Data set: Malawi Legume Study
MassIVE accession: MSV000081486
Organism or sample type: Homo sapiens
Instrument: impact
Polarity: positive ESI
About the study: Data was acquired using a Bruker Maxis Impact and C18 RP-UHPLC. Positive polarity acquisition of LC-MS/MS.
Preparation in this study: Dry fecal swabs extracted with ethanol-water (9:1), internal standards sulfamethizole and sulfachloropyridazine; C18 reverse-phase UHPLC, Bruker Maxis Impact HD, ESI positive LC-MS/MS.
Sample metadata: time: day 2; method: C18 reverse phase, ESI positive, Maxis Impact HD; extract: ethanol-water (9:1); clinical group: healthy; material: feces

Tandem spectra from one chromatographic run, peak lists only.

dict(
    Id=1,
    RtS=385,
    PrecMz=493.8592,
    peaks=[(86.099, 0.05), (104.107, 0.31), (110.071, 0.04), (117.092, 0.06), (124.996, 0.05), (184.075, 1.00), (193.153, 0.03), (195.004, 0.03), (215.151, 0.03), (223.068, 0.03), (258.106, 0.03), (275.044, 0.03), (313.241, 0.03), (313.277, 0.06), (353.306, 0.04), (374.127, 0.03), (381.163, 0.03), (478.335, 0.04)]
)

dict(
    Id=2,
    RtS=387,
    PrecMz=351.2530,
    peaks=[(100.123, 0.68), (119.084, 0.41), (169.931, 0.71), (176.143, 0.49), (177.108, 0.51), (181.025, 0.68), (188.960, 0.49), (220.944, 0.73), (237.110, 0.78), (243.205, 0.59), (261.231, 0.78), (264.271, 0.59), (269.108, 0.54), (277.024, 0.51), (278.868, 0.46), (293.174, 1.00), (295.122, 0.56), (314.188, 0.59)]
)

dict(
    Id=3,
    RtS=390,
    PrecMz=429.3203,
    peaks=[(120.084, 0.17), (121.103, 0.07), (145.017, 0.07), (165.038, 0.07), (166.086, 0.17), (203.081, 0.07), (265.260, 0.06), (309.134, 0.06), (317.198, 0.06), (321.250, 0.06), (372.185, 0.07), (409.048, 0.06), (426.354, 0.11), (426.830, 0.08), (427.178, 0.06), (427.223, 0.08), (427.365, 0.23), (429.326, 1.00)]
)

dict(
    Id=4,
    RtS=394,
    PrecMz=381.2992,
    peaks=[(101.069, 0.06), (123.120, 0.05), (147.119, 0.07), (163.153, 0.05), (185.133, 0.09), (198.996, 0.06), (230.751, 0.06), (253.130, 0.07), (266.059, 0.07), (294.315, 0.07), (318.138, 0.06), (320.158, 0.07), (327.201, 0.07), (345.240, 0.09), (379.146, 0.07), (379.188, 0.06), (379.218, 0.06), (381.301, 1.00)]
)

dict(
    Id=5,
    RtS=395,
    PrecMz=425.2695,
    peaks=[(85.031, 0.09), (122.057, 0.02), (152.111, 0.02), (181.099, 0.02), (228.913, 0.02), (253.246, 0.04), (285.249, 0.03), (292.119, 0.02), (293.119, 0.02), (303.175, 0.02), (309.219, 0.03), (318.706, 0.02), (373.291, 0.02), (377.277, 0.02), (421.026, 0.02), (422.343, 0.02), (422.756, 0.02), (425.269, 1.00)]
)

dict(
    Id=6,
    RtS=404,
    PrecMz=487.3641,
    peaks=[(85.100, 0.03), (87.086, 0.02), (151.147, 0.02), (162.116, 0.02), (226.960, 0.02), (230.075, 0.02), (233.083, 0.02), (305.185, 0.03), (337.151, 0.02), (351.119, 0.02), (378.146, 0.02), (416.078, 0.02), (427.211, 0.02), (429.086, 0.03), (443.262, 0.04), (453.209, 0.02), (484.368, 0.03), (487.364, 1.00)]
)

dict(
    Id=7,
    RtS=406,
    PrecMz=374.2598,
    peaks=[(81.072, 0.23), (95.085, 0.15), (107.084, 0.14), (109.099, 0.26), (149.134, 0.30), (159.031, 0.15), (165.163, 0.16), (167.023, 0.17), (197.135, 0.19), (245.227, 0.16), (255.143, 0.16), (263.239, 1.00), (264.242, 0.16), (337.208, 0.29), (337.271, 0.26), (338.216, 0.17), (359.052, 0.14), (374.257, 0.30)]
)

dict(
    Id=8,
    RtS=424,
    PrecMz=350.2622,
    peaks=[(95.088, 0.25), (139.154, 0.24), (149.019, 0.23), (167.021, 0.17), (207.175, 0.20), (239.241, 0.77), (240.235, 0.27), (241.243, 0.26), (255.122, 0.19), (276.267, 0.20), (279.966, 0.25), (313.210, 0.23), (313.276, 0.67), (314.286, 0.33), (331.217, 0.24), (331.267, 0.36), (332.286, 0.29), (350.262, 1.00)]
)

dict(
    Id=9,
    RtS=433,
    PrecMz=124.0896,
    peaks=[(83.058, 0.01), (84.055, 0.01), (105.935, 0.01), (110.100, 0.01), (115.966, 0.01), (124.088, 1.00)]
)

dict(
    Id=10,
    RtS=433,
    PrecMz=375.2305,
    peaks=[(95.086, 0.10), (102.978, 0.10), (121.105, 0.12), (125.024, 0.09), (127.159, 0.14), (135.120, 0.08), (161.088, 0.11), (192.027, 0.08), (195.116, 0.09), (221.210, 0.09), (232.096, 0.07), (247.096, 0.08), (247.241, 0.12), (265.254, 0.20), (353.189, 0.11), (354.180, 0.08), (373.226, 0.13), (375.233, 1.00)]
)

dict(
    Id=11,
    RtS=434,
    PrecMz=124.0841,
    peaks=[(83.062, 0.69), (97.098, 0.90), (107.062, 1.00), (111.027, 0.72)]
)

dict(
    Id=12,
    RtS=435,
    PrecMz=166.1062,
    peaks=[(80.950, 0.04), (83.062, 0.06), (84.957, 0.04), (96.055, 0.04), (99.056, 0.05), (102.970, 0.05), (107.061, 0.05), (120.981, 0.05), (123.088, 0.04), (124.060, 0.07), (124.088, 1.00), (125.086, 0.12), (127.053, 0.08), (148.087, 0.08), (149.074, 0.07), (151.018, 0.05)]
)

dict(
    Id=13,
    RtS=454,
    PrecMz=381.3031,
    peaks=[(84.082, 0.02), (140.078, 0.02), (142.999, 0.02), (156.020, 0.02), (160.982, 0.02), (174.995, 0.03), (189.010, 0.02), (212.025, 0.02), (266.111, 0.02), (275.128, 0.02), (284.304, 0.02), (338.348, 0.04), (339.186, 0.05), (357.195, 0.04), (365.221, 0.03), (379.279, 0.03), (379.321, 0.02), (381.302, 1.00)]
)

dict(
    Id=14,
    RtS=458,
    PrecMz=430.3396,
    peaks=[(80.949, 0.06), (103.057, 0.05), (120.082, 0.73), (121.106, 0.04), (147.013, 0.05), (150.068, 0.04), (150.087, 0.04), (166.035, 0.06), (166.088, 1.00), (167.084, 0.09), (168.049, 0.05), (387.062, 0.06), (389.115, 0.05), (389.212, 0.05), (414.340, 0.05), (428.239, 0.05), (428.371, 0.06), (430.336, 0.35)]
)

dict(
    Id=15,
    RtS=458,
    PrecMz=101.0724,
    peaks=[(83.086, 0.05), (101.072, 1.00)]
)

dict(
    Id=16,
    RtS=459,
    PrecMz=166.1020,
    peaks=[(85.040, 0.04), (97.103, 0.03), (98.109, 0.02), (107.058, 0.04), (121.067, 0.03), (123.084, 0.02), (124.051, 0.04), (124.088, 0.76), (125.071, 0.07), (148.091, 0.02), (149.078, 0.03), (149.134, 0.02), (150.070, 0.09), (151.012, 0.02), (166.101, 1.00)]
)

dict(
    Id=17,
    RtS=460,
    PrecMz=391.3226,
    peaks=[(86.100, 0.06), (87.046, 0.07), (90.978, 0.04), (99.044, 0.06), (105.031, 0.09), (187.099, 0.06), (197.084, 0.08), (203.061, 0.04), (237.223, 0.06), (247.248, 0.06), (255.059, 0.06), (295.163, 0.06), (312.757, 0.09), (329.212, 0.06), (331.171, 0.07), (389.269, 0.18), (389.307, 0.27), (391.320, 1.00)]
)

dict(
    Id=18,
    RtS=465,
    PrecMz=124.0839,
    peaks=[(81.100, 0.89), (83.061, 1.00), (107.057, 0.96)]
)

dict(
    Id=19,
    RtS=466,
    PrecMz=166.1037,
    peaks=[(83.063, 0.03), (98.099, 0.04), (108.080, 0.04), (122.072, 0.04), (124.089, 1.00), (125.074, 0.10), (126.057, 0.03), (126.092, 0.03), (148.088, 0.14), (149.069, 0.08), (166.100, 0.84)]
)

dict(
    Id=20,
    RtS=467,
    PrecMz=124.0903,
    peaks=[(113.858, 0.01), (116.971, 0.01), (124.088, 1.00)]
)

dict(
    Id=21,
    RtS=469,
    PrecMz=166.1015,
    peaks=[(81.034, 0.04), (83.063, 0.03), (84.045, 0.13), (85.040, 0.03), (86.047, 0.04), (108.069, 0.04), (120.081, 0.03), (124.088, 1.00), (125.074, 0.04), (125.093, 0.08), (126.080, 0.04), (148.074, 0.04), (149.075, 0.03), (149.833, 0.05), (151.023, 0.04), (166.100, 0.85)]
)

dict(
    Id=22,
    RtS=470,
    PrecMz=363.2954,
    peaks=[(90.980, 0.16), (107.968, 0.08), (121.103, 0.09), (124.085, 0.07), (149.029, 0.20), (151.148, 0.10), (162.910, 0.09), (176.970, 0.07), (206.981, 0.07), (218.933, 0.09), (223.099, 0.09), (226.955, 0.11), (236.987, 0.10), (238.985, 0.07), (303.230, 0.10), (345.168, 0.10), (361.110, 0.09), (363.293, 1.00)]
)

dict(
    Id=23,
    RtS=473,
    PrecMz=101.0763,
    peaks=[(83.086, 0.13), (98.008, 0.06), (101.072, 1.00)]
)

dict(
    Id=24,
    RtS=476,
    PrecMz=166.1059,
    peaks=[(84.050, 0.06), (105.033, 0.06), (120.085, 0.06), (124.089, 1.00), (124.138, 0.03), (125.072, 0.08), (125.099, 0.05), (148.093, 0.05)]
)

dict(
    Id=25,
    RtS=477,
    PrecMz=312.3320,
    peaks=[(85.103, 0.03), (88.081, 0.05), (97.066, 0.04), (99.047, 0.04), (105.024, 0.03), (107.951, 0.02), (146.075, 0.04), (149.060, 0.10), (175.110, 0.03), (193.100, 0.03), (202.906, 0.02), (209.070, 0.03), (215.136, 0.04), (234.080, 0.02), (265.253, 0.04), (270.252, 0.06), (270.281, 0.11), (312.331, 1.00)]
)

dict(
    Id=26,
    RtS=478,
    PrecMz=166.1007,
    peaks=[(81.042, 0.03), (83.064, 0.06), (84.043, 0.03), (107.055, 0.06), (120.079, 0.06), (120.970, 0.03), (123.103, 0.05), (124.058, 0.07), (124.089, 0.80), (125.090, 0.07), (126.076, 0.10), (147.812, 0.03), (148.089, 0.12), (149.071, 0.04), (150.143, 0.03), (166.099, 1.00)]
)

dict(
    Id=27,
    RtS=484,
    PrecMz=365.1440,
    peaks=[(90.965, 0.25), (137.054, 0.39), (149.021, 0.48), (149.068, 0.38), (158.959, 0.49), (163.152, 0.32), (168.054, 0.23), (184.888, 1.00), (186.911, 0.28), (190.993, 0.30), (226.964, 0.55), (233.068, 0.38), (251.124, 0.35), (252.885, 0.23), (276.136, 0.25), (281.155, 0.36), (363.156, 0.29), (363.258, 0.29)]
)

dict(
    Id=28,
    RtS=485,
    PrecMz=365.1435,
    peaks=[(158.967, 0.11), (169.020, 0.05), (176.036, 0.04), (184.907, 0.11), (193.087, 0.04), (224.226, 0.04), (279.165, 0.04), (308.121, 0.04), (317.152, 0.05), (319.171, 0.04), (319.364, 0.04), (363.162, 0.05), (363.252, 0.09), (363.334, 0.04), (365.139, 1.00)]
)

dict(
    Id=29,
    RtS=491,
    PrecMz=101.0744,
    peaks=[(83.090, 0.14), (101.073, 1.00)]
)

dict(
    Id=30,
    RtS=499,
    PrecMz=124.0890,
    peaks=[(83.061, 0.01), (124.089, 1.00)]
)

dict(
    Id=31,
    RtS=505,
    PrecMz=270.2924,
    peaks=[(124.090, 0.33), (139.113, 0.36), (148.062, 0.36), (149.076, 0.53), (201.143, 0.52), (217.102, 0.23), (217.195, 0.23), (228.130, 0.40), (230.142, 1.00), (231.150, 0.67), (235.214, 0.58)]
)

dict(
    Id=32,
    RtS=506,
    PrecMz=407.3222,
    peaks=[(95.086, 0.04), (113.099, 0.05), (123.083, 0.04), (167.069, 0.04), (169.124, 0.07), (171.004, 0.04), (184.074, 0.07), (195.127, 0.07), (195.973, 0.05), (240.853, 0.04), (240.909, 0.09), (338.119, 0.06), (345.245, 0.06), (366.142, 0.07), (380.005, 0.05), (405.175, 0.07), (405.251, 0.06), (407.320, 1.00)]
)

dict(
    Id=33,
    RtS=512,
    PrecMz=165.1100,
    peaks=[(83.065, 0.06), (107.061, 0.13), (123.090, 0.04), (124.086, 1.00), (125.069, 0.10), (147.089, 0.08), (148.087, 0.33), (149.085, 0.04), (162.917, 0.05), (165.112, 0.38)]
)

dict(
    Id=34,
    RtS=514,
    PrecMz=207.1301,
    peaks=[(80.946, 0.10), (109.100, 0.10), (124.085, 0.21), (140.068, 0.11), (147.091, 0.15), (148.088, 0.48), (149.073, 0.26), (150.070, 0.10), (152.055, 0.16), (163.093, 0.22), (165.033, 0.11), (165.113, 1.00), (166.134, 0.11), (190.118, 0.18)]
)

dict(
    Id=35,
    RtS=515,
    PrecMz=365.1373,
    peaks=[(158.967, 0.07), (164.084, 0.06), (184.892, 0.12), (190.018, 0.06), (219.098, 0.05), (226.951, 0.14), (237.107, 0.05), (247.239, 0.08), (256.247, 0.05), (286.847, 0.06), (291.163, 0.06), (305.179, 0.06), (307.098, 0.05), (307.150, 0.08), (363.146, 0.09), (363.190, 0.05), (363.228, 0.07), (365.133, 1.00)]
)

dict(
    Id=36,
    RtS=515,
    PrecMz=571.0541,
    peaks=[(99.084, 1.00), (117.094, 0.62), (118.095, 0.64), (157.122, 0.60), (168.034, 0.73), (176.134, 0.87), (211.202, 0.52), (233.032, 0.84), (267.177, 0.48), (282.280, 0.64), (286.773, 0.44), (317.209, 0.57), (331.228, 0.62), (337.763, 0.67), (503.413, 0.46), (527.372, 0.59), (527.465, 0.57), (568.558, 0.56)]
)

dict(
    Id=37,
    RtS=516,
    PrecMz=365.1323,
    peaks=[(90.973, 0.20), (158.958, 0.16), (161.107, 0.19), (171.073, 0.16), (171.102, 0.25), (184.895, 0.16), (193.080, 0.16), (221.117, 0.22), (223.077, 0.17), (226.958, 1.00), (237.095, 0.18), (253.936, 0.22), (267.114, 0.23), (300.887, 0.18), (304.970, 0.30), (347.186, 0.40), (348.157, 0.26), (363.312, 0.16)]
)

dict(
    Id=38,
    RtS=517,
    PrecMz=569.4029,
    peaks=[(100.082, 0.40), (101.097, 0.31), (117.092, 1.00), (152.007, 0.40), (156.145, 0.31), (157.124, 0.32), (158.966, 0.36), (175.128, 0.57), (184.889, 0.39), (233.170, 0.33), (283.288, 0.46), (296.850, 0.30), (300.295, 0.50), (336.942, 0.41), (338.249, 0.30), (343.230, 0.32), (389.254, 0.32), (563.359, 0.31)]
)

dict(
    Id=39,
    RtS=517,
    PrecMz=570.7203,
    peaks=[(87.045, 0.05), (96.917, 0.05), (99.083, 0.05), (101.096, 0.05), (109.099, 0.05), (117.091, 0.21), (123.122, 0.06), (147.066, 0.06), (157.107, 0.06), (255.152, 0.05), (273.179, 0.09), (300.290, 0.07), (305.871, 0.05), (330.201, 0.05), (427.813, 0.05), (567.313, 0.07), (568.571, 0.05), (570.719, 1.00)]
)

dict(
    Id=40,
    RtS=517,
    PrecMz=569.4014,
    peaks=[(99.080, 0.57), (118.092, 0.47), (135.115, 0.43), (162.114, 0.60), (169.039, 0.90), (186.123, 1.00), (226.952, 0.61), (248.165, 0.46), (283.265, 0.64), (291.231, 0.43), (317.880, 0.43), (328.341, 0.56), (458.802, 0.46), (510.067, 0.49), (553.369, 0.51), (565.492, 0.49), (566.649, 0.44), (567.368, 0.86)]
)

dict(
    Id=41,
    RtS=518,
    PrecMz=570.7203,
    peaks=[(81.031, 0.08), (117.091, 0.08), (175.133, 0.09), (184.887, 0.05), (186.088, 0.03), (198.074, 0.03), (213.110, 0.03), (233.130, 0.03), (233.176, 0.04), (244.167, 0.05), (261.842, 0.03), (273.179, 0.04), (302.207, 0.03), (355.153, 0.03), (379.261, 0.04), (486.247, 0.03), (568.405, 0.04), (570.722, 1.00)]
)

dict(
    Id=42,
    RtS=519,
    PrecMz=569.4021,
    peaks=[(81.032, 0.67), (117.090, 0.83), (157.061, 0.20), (157.109, 0.32), (175.134, 0.48), (186.124, 1.00), (215.140, 0.40), (226.950, 0.25), (233.172, 0.30), (244.162, 0.25), (267.176, 0.30), (273.841, 0.23), (287.198, 0.25), (305.840, 0.21), (325.221, 0.25), (363.928, 0.21), (409.780, 0.27), (567.375, 0.26)]
)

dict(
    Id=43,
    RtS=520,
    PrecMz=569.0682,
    peaks=[(87.045, 0.20), (115.075, 0.27), (117.091, 1.00), (157.105, 0.30), (175.134, 0.71), (186.122, 0.30), (214.059, 0.20), (215.145, 0.97), (215.255, 0.21), (226.954, 0.26), (247.827, 0.24), (282.285, 0.30), (305.865, 0.27), (327.328, 0.21), (337.102, 0.23), (499.568, 0.21), (526.193, 0.24), (566.488, 0.22)]
)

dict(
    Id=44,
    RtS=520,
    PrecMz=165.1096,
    peaks=[(81.044, 0.06), (83.062, 0.08), (107.061, 0.08), (107.956, 0.03), (111.005, 0.02), (119.012, 0.06), (124.056, 0.04), (124.088, 1.00), (125.084, 0.07), (135.093, 0.03), (148.068, 0.04), (148.088, 0.03), (149.084, 0.10), (165.111, 0.59)]
)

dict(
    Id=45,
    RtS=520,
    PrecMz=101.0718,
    peaks=[(100.058, 0.02), (100.074, 0.06), (100.113, 0.19), (101.072, 1.00), (101.109, 0.03)]
)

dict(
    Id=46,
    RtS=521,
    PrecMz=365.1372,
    peaks=[(90.977, 0.06), (134.060, 0.05), (144.015, 0.06), (145.078, 0.07), (148.016, 0.07), (158.958, 0.07), (161.027, 0.06), (161.132, 0.07), (168.042, 0.09), (203.109, 0.06), (221.118, 0.05), (226.952, 0.08), (227.951, 0.07), (284.291, 0.07), (307.153, 0.05), (345.333, 0.07), (349.223, 0.05), (365.135, 1.00)]
)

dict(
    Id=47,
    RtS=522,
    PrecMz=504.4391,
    peaks=[(95.082, 0.08), (109.099, 0.09), (131.072, 0.08), (137.095, 0.08), (147.012, 0.08), (184.889, 0.15), (223.096, 0.08), (243.119, 0.10), (252.875, 0.15), (270.016, 0.08), (337.107, 0.16), (338.890, 0.10), (388.844, 0.08), (414.778, 0.12), (501.335, 0.09), (502.371, 0.10), (502.822, 0.11), (504.435, 1.00)]
)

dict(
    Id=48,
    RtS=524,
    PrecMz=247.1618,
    peaks=[(83.063, 0.03), (107.058, 0.04), (124.088, 1.00), (125.091, 0.16), (134.070, 0.04), (148.086, 0.08), (149.074, 0.04), (164.115, 0.04), (165.091, 0.03), (165.118, 0.07), (174.102, 0.03), (180.076, 0.03), (185.887, 0.03), (187.063, 0.03), (187.078, 0.05), (205.109, 0.04), (206.132, 0.03), (207.123, 0.04)]
)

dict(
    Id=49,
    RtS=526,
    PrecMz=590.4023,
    peaks=[(81.031, 0.06), (117.091, 0.11), (175.133, 0.11), (186.120, 0.09), (226.952, 0.05), (228.821, 0.05), (233.177, 0.06), (255.158, 0.05), (267.175, 0.06), (291.221, 0.05), (297.165, 0.05), (331.223, 0.05), (429.254, 0.04), (448.384, 0.04), (587.549, 0.85), (588.373, 0.12), (588.552, 0.44), (590.399, 1.00)]
)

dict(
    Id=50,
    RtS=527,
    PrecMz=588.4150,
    peaks=[(81.033, 1.00), (117.091, 0.51), (181.047, 0.30), (186.126, 0.48), (228.822, 0.67), (233.172, 0.35), (247.828, 0.96), (267.159, 0.41), (273.186, 0.50), (287.959, 0.43), (299.140, 0.91), (317.874, 0.43), (331.203, 0.38), (352.812, 0.42), (494.896, 0.40), (583.077, 0.27), (586.511, 0.37)]
)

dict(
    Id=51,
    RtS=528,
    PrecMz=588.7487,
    peaks=[(89.063, 0.44), (99.080, 0.57), (117.092, 0.73), (186.123, 0.67), (215.146, 1.00), (244.159, 0.59), (247.832, 0.51), (252.876, 0.37), (273.186, 0.78), (283.733, 0.38), (331.221, 0.52), (374.124, 0.38), (438.282, 0.53), (563.375, 0.56), (585.493, 0.57), (588.753, 0.57)]
)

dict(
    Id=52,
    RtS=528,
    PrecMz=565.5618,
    peaks=[(149.121, 0.06), (186.124, 0.08), (226.951, 0.19), (281.299, 0.21), (282.282, 0.77), (283.277, 0.24), (284.286, 0.10), (299.304, 0.27), (309.327, 0.31), (310.308, 1.00), (311.319, 0.29), (327.336, 0.13), (328.341, 0.07), (362.926, 0.08), (562.316, 0.10), (562.351, 0.13), (563.386, 0.24), (563.464, 0.11)]
)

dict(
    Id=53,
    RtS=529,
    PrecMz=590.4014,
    peaks=[(81.033, 0.08), (117.090, 0.12), (175.132, 0.09), (186.125, 0.13), (215.146, 0.15), (226.950, 0.04), (228.815, 0.03), (244.167, 0.05), (273.191, 0.05), (299.140, 0.04), (305.875, 0.04), (360.248, 0.04), (380.240, 0.03), (389.246, 0.04), (587.549, 0.78), (588.391, 0.08), (588.551, 0.44), (590.401, 1.00)]
)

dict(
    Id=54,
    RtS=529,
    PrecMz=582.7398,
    peaks=[(81.032, 0.43), (111.115, 0.58), (117.090, 0.79), (132.989, 0.36), (167.150, 0.32), (191.126, 0.35), (215.150, 0.61), (235.168, 0.32), (235.968, 0.35), (241.905, 0.32), (299.146, 1.00), (342.223, 0.39), (364.234, 0.44), (381.200, 0.35), (515.371, 0.45), (580.344, 0.34), (580.472, 0.41), (580.910, 0.65)]
)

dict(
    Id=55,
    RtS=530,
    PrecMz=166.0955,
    peaks=[(79.053, 0.02), (83.062, 0.01), (84.045, 0.05), (85.039, 0.03), (107.060, 0.08), (124.086, 0.73), (125.084, 0.07), (133.032, 0.02), (148.093, 0.03), (149.096, 0.01), (166.098, 1.00)]
)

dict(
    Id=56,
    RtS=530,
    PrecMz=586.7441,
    peaks=[(81.031, 0.37), (117.092, 0.57), (146.112, 0.13), (152.968, 0.13), (175.130, 0.20), (186.124, 1.00), (215.145, 0.60), (216.922, 0.17), (233.176, 0.27), (244.168, 0.33), (267.170, 0.18), (273.182, 0.27), (291.219, 0.14), (352.798, 0.15), (379.245, 0.18), (389.265, 0.15), (557.585, 0.14), (583.404, 0.19)]
)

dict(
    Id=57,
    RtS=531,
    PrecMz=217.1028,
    peaks=[(80.950, 0.08), (90.981, 0.07), (126.066, 0.06), (133.077, 0.05), (148.946, 0.04), (159.056, 0.05), (172.077, 0.05), (175.091, 0.05), (176.082, 0.05), (177.113, 0.09), (215.131, 0.05), (217.105, 1.00)]
)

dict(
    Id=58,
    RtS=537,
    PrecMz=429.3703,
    peaks=[(90.979, 0.43), (140.977, 0.08), (148.012, 0.09), (158.963, 0.07), (165.092, 0.33), (168.037, 0.08), (190.903, 0.10), (190.963, 0.07), (226.957, 0.28), (231.932, 0.07), (233.020, 0.07), (239.126, 0.09), (252.882, 0.08), (312.879, 0.08), (427.186, 0.11), (427.221, 0.11), (427.301, 1.00), (429.370, 0.67)]
)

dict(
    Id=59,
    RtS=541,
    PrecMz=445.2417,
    peaks=[(85.027, 0.06), (87.042, 0.06), (184.891, 0.06), (213.991, 0.09), (226.955, 0.08), (231.144, 0.08), (253.195, 0.06), (256.957, 0.07), (315.192, 0.06), (375.009, 0.06), (399.232, 0.07), (400.217, 0.06), (427.351, 0.06), (439.250, 0.06), (442.365, 0.07), (442.825, 0.06), (443.333, 0.56), (445.241, 1.00)]
)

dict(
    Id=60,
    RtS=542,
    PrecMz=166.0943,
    peaks=[(83.060, 0.11), (84.062, 0.02), (107.060, 0.02), (119.980, 0.02), (120.077, 0.02), (121.077, 0.04), (124.046, 0.02), (124.087, 0.82), (125.071, 0.06), (125.086, 0.06), (126.129, 0.02), (133.972, 0.01), (137.109, 0.01), (148.089, 0.03), (149.091, 0.02), (149.108, 0.02), (150.065, 0.01), (166.098, 1.00)]
)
